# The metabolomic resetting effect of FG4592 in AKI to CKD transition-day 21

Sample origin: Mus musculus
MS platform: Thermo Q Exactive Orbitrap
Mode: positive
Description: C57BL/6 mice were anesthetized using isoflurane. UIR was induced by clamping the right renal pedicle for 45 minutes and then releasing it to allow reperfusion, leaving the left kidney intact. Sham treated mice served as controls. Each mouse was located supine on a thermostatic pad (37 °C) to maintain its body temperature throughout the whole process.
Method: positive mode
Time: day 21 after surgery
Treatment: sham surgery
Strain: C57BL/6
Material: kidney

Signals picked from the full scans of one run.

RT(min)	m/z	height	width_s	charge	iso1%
9.72	222.1	1.9e5	13	-	-
9.75	128.1	9.9e5	6	-	-
9.75	121.0	3.6e5	6	-	-
9.77	139.0	2.6e5	30	-	-
9.77	219.2	1.8e5	18	-	-
9.80	130.1	6.8e5	50	-	-
9.80	156.0	5.0e5	18	-	-
9.80	232.2	4.5e5	6	-	-
9.80	174.1	2.9e5	57	-	-
9.80	169.1	2.9e5	24	-	-
9.80	163.1	2.5e5	12	-	-
9.80	365.2	2.3e5	8	-	-
9.80	252.2	2.1e5	6	-	-
9.82	263.2	2.9e6	5	-	-
9.82	171.1	2.2e6	15	-	-
9.82	238.1	1.1e6	6	-	-
9.82	179.1	8.3e5	8	-	-
9.82	284.2	3.9e5	8	-	-
9.82	173.0	3.3e5	334	-	-
9.82	90.5	2.7e5	98	-	-
9.82	117.1	2.0e5	18	-	-
9.85	136.1	9.7e5	11	-	-
9.85	187.1	3.2e5	8	-	-
9.85	185.1	2.8e5	27	-	-
9.87	236.2	2.0e6	4	-	-
9.87	199.2	1.1e6	23	1	25
9.87	146.1	7.2e5	11	-	-
9.87	127.1	6.1e5	17	-	-
9.87	151.1	5.2e5	28	-	-
9.87	218.2	4.2e5	6	-	-
9.87	128.1	3.5e5	14	-	-
9.90	114.1	1.5e6	11	1	7
9.90	129.1	6.7e5	9	-	-
9.90	191.1	2.8e5	12	-	-
9.90	234.1	2.3e5	6	-	-
9.90	162.1	2.0e5	71	-	-
9.92	154.0	5.8e5	6	-	-
9.92	140.1	5.0e5	33	-	-
9.92	244.1	3.6e5	7	-	-
9.92	155.1	2.0e5	30	-	-
